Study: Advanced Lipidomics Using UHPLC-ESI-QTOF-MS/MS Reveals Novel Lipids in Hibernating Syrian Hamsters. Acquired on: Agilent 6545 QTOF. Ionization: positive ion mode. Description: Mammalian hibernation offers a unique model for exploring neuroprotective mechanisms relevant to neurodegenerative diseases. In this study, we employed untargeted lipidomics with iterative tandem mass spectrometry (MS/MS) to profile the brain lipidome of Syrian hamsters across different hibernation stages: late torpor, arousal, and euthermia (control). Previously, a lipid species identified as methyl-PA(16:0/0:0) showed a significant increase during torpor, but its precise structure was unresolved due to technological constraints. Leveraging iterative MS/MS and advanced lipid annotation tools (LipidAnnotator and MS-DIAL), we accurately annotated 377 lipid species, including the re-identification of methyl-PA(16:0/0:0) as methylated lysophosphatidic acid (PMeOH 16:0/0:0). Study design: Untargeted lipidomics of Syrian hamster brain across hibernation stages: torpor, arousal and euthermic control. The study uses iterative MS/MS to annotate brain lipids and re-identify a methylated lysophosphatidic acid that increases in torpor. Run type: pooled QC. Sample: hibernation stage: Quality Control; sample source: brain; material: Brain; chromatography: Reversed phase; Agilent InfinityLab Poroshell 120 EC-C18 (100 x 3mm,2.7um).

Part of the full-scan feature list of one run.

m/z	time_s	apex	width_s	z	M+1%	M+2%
798.644	487	2.2e3	9	1	55	-
898.627	487	1.2e3	9	1	55	-
558.426	487	7.9e2	54	-	-	-
254.139	488	8.7e2	83	-	-	-
824.659	489	3.0e3	9	1	63	19
806.647	489	2.9e3	9	1	43	-
735.568	489	2.1e3	6	-	-	-
846.641	489	1.8e3	10	1	54	-
369.384	489	1.5e3	108	-	-	-
862.607	489	1.4e3	8	1	58	-
948.581	489	1.4e3	8	-	-	-
140.126	489	1.0e3	99	-	-	-
178.126	489	9.5e2	53	-	-	-
782.649	490	4.2e3	9	1	59	-
823.512	490	2.6e3	17	1	61	28
906.570	490	9.2e2	7	1	61	-
515.348	490	8.4e2	18	-	-	-
764.639	491	1.1e3	9	-	-	-
845.494	491	1.0e3	20	-	-	-
601.474	491	7.6e2	108	-	-	-
443.305	492	4.7e3	30	-	-	-
804.493	492	1.2e3	11	-	-	-
895.479	492	1.1e3	13	1	59	-
226.134	492	9.3e2	63	-	-	-
878.637	493	5.4e3	20	1	51	-
423.336	493	4.4e3	30	-	-	-
852.491	493	2.2e3	11	1	43	-
603.534	493	1.5e3	11	1	44	-
831.633	493	1.4e3	10	1	66	-
802.605	493	1.1e3	13	1	54	-
162.113	493	8.4e2	83	-	-	-
395.305	494	6.2e3	20	1	23	-
409.320	494	5.2e3	30	1	28	11
892.504	494	3.8e3	11	-	-	-
457.321	494	3.3e3	20	-	-	-
437.352	494	2.2e3	30	-	-	-
1532.067	494	2.1e3	8	1	111	54
890.638	494	1.8e3	7	-	-	-
918.498	494	1.5e3	9	1	41	-
112.095	494	1.4e3	100	-	-	-
850.494	494	1.3e3	11	1	54	-
908.492	494	1.0e3	12	1	61	-
1554.050	494	9.9e2	7	1	97	-
737.516	494	8.9e2	12	-	-	-
868.462	494	8.9e2	11	-	-	-
228.179	494	8.1e2	60	-	-	-
130.086	494	7.8e2	42	-	-	-
848.627	495	3.4e3	8	1	54	23
816.555	495	2.4e3	12	-	-	-
998.449	495	2.3e3	11	1	50	28
687.547	495	9.8e2	8	-	-	-
794.569	495	9.3e2	28	-	-	-
625.518	495	9.3e2	11	-	-	-
867.526	495	8.4e2	20	-	-	-
725.517	496	8.1e3	7	1	43	12
836.598	496	4.0e3	10	1	38	18
855.633	496	2.6e3	8	1	55	-
198.185	496	1.6e3	104	-	-	-
430.293	496	1.4e3	29	-	-	-
627.534	496	1.3e3	10	1	42	-
736.528	496	1.2e3	9	-	-	-
765.585	496	1.1e3	13	-	-	-
286.232	496	9.2e2	69	-	-	-
888.565	496	8.3e2	10	-	-	-
756.554	497	7.4e3	8	1	48	-
731.606	497	3.1e3	14	1	55	-
761.505	497	1.9e3	9	-	-	-
893.508	497	1.8e3	12	-	-	-
814.606	497	1.4e3	9	1	61	-
445.375	497	1.2e3	15	-	-	-
713.562	497	1.1e3	10	-	-	-
339.290	497	8.8e2	20	-	-	-
582.471	497	7.7e2	7	-	-	-
778.538	498	3.6e3	10	1	63	-
772.639	498	1.6e3	7	1	52	-
736.569	498	1.3e3	11	1	56	-
954.606	498	1.2e3	11	1	65	-
800.520	498	1.0e3	9	-	-	-
182.165	498	9.8e2	108	-	-	-
842.567	499	1.4e3	26	1	48	-
608.572	500	4.1e3	9	1	45	14
703.531	501	1.1e3	12	1	44	-
198.993	501	8.6e2	57	-	-	-
152.107	501	7.8e2	63	-	-	-
167.154	502	1.0e3	106	-	-	-
148.954	502	8.8e2	8	-	-	-
774.645	502	8.8e2	11	-	-	-
164.925	502	7.7e2	25	-	-	-
577.519	503	2.9e3	10	1	49	-
579.534	503	2.8e3	9	1	41	-
629.550	503	2.6e3	9	1	58	-
184.170	503	1.4e3	79	-	-	-
188.969	503	9.6e2	23	-	-	-
395.356	503	8.9e2	100	-	-	-
128.954	504	4.4e3	28	-	-	-
911.561	504	8.7e2	8	1	88	-
449.338	505	2.2e3	79	-	-	-
241.004	505	1.4e3	30	-	-	-
213.009	505	9.7e2	59	-	-	-
377.330	505	9.7e2	106	-	-	-
238.093	505	8.0e2	75	-	-	-
477.368	505	7.7e2	58	-	-	-
692.559	506	3.1e3	12	1	44	-
850.558	506	2.5e3	13	1	51	-
190.942	506	1.5e3	26	-	-	-
106.966	506	1.3e3	16	-	-	-
655.565	506	1.1e3	11	1	65	-
105.029	506	1.0e3	61	-	-	-
750.585	506	8.5e2	11	-	-	-
130.159	507	5.2e3	102	-	-	-
792.552	507	3.7e3	10	1	49	-
285.229	507	3.6e3	100	-	-	-
800.660	507	2.4e3	9	1	53	-
124.112	507	1.7e3	79	-	-	-
823.595	507	1.4e3	18	-	-	-
811.527	507	9.7e2	12	-	-	-
822.641	507	9.6e2	9	1	55	-
309.227	507	8.6e2	79	-	-	-
791.542	508	2.8e3	9	-	-	-
104.992	508	9.1e2	75	-	-	-
816.590	509	7.3e3	10	-	-	-
764.520	509	4.8e3	12	1	51	-
153.139	509	2.9e3	104	-	-	-
786.501	509	2.3e3	6	1	55	-
114.110	509	8.8e2	62	-	-	-
924.588	509	7.7e2	8	-	-	-
828.622	510	6.3e3	8	1	48	-
719.592	510	2.6e3	8	1	43	-
276.144	510	1.5e3	103	-	-	-
743.604	510	1.5e3	13	-	-	-
888.622	510	1.2e3	12	1	65	-
932.586	510	1.1e3	12	1	58	-
728.595	510	9.4e2	11	-	-	-
638.583	510	9.2e2	7	-	-	-
854.636	511	4.1e3	9	-	-	-
239.149	511	3.3e3	111	-	-	-
852.622	511	3.3e3	7	1	56	-
874.642	511	2.9e3	7	1	54	17
800.591	511	2.8e3	10	1	64	-
809.668	511	2.8e3	10	1	31	-
906.667	511	1.9e3	8	1	52	-
716.554	511	1.5e3	26	1	51	-
409.321	512	7.4e3	33	-	-	-
429.289	512	6.2e3	33	1	24	8
786.653	512	2.6e3	9	-	-	-
834.483	512	2.3e3	11	1	48	-
846.600	512	1.5e3	10	1	57	63
840.622	512	1.4e3	10	1	54	-
900.489	512	1.3e3	10	1	48	-
808.465	512	1.1e3	11	1	50	-
391.350	512	1.0e3	101	-	-	-
850.450	512	9.3e2	12	-	-	-
904.653	512	8.1e2	7	-	-	-
395.305	513	8.3e3	33	-	-	-
423.336	513	6.4e3	33	1	27	10
874.494	513	5.4e3	11	1	54	22
170.154	513	5.0e3	103	1	13	-
457.321	513	4.7e3	26	1	30	11
1496.046	513	3.8e3	7	1	104	54
786.487	513	2.9e3	6	1	55	-
1540.010	513	1.5e3	6	1	93	48
1561.992	513	1.5e3	7	1	95	-
790.653	513	1.4e3	10	1	51	-
1518.027	513	1.3e3	6	1	112	-
822.540	513	1.1e3	6	-	-	-
450.341	513	8.6e2	72	-	-	-
912.638	514	3.6e3	8	1	58	18
850.642	514	3.6e3	8	1	48	-
437.352	514	2.9e3	33	-	-	-
980.438	514	2.4e3	13	1	66	20
774.585	514	2.4e3	10	-	-	-
856.618	514	1.5e3	9	1	70	-
837.594	514	1.4e3	8	-	-	-
890.480	514	1.2e3	11	1	56	-
877.469	514	1.2e3	11	-	-	-
972.491	514	1.2e3	11	-	-	-
401.348	514	1.1e3	41	-	-	-
752.660	514	9.4e2	31	1	56	-
1062.442	514	8.8e2	10	-	-	-
956.497	514	8.0e2	13	-	-	-
443.305	515	6.4e3	33	1	33	10
430.383	515	5.9e3	14	1	20	-
800.521	515	2.7e3	10	1	49	-
948.709	515	2.4e3	7	1	61	-
388.317	515	1.0e3	67	-	-	-
742.598	515	9.1e2	8	-	-	-
445.368	516	5.9e3	9	1	31	-
764.616	516	1.2e3	13	1	47	-
453.398	516	9.1e2	88	-	-	-
730.540	516	7.7e2	10	-	-	-
890.655	517	2.3e3	10	1	68	-
103.131	517	2.0e3	82	-	-	-
493.422	517	1.1e3	14	-	-	-
824.626	518	4.5e3	13	1	48	18
822.503	518	1.2e3	9	-	-	-
832.643	518	8.1e2	9	-	-	-
887.562	519	3.9e3	10	1	59	19
882.522	519	2.6e3	20	1	46	-
815.562	519	2.4e3	25	-	-	-
904.503	519	1.8e3	18	-	-	-
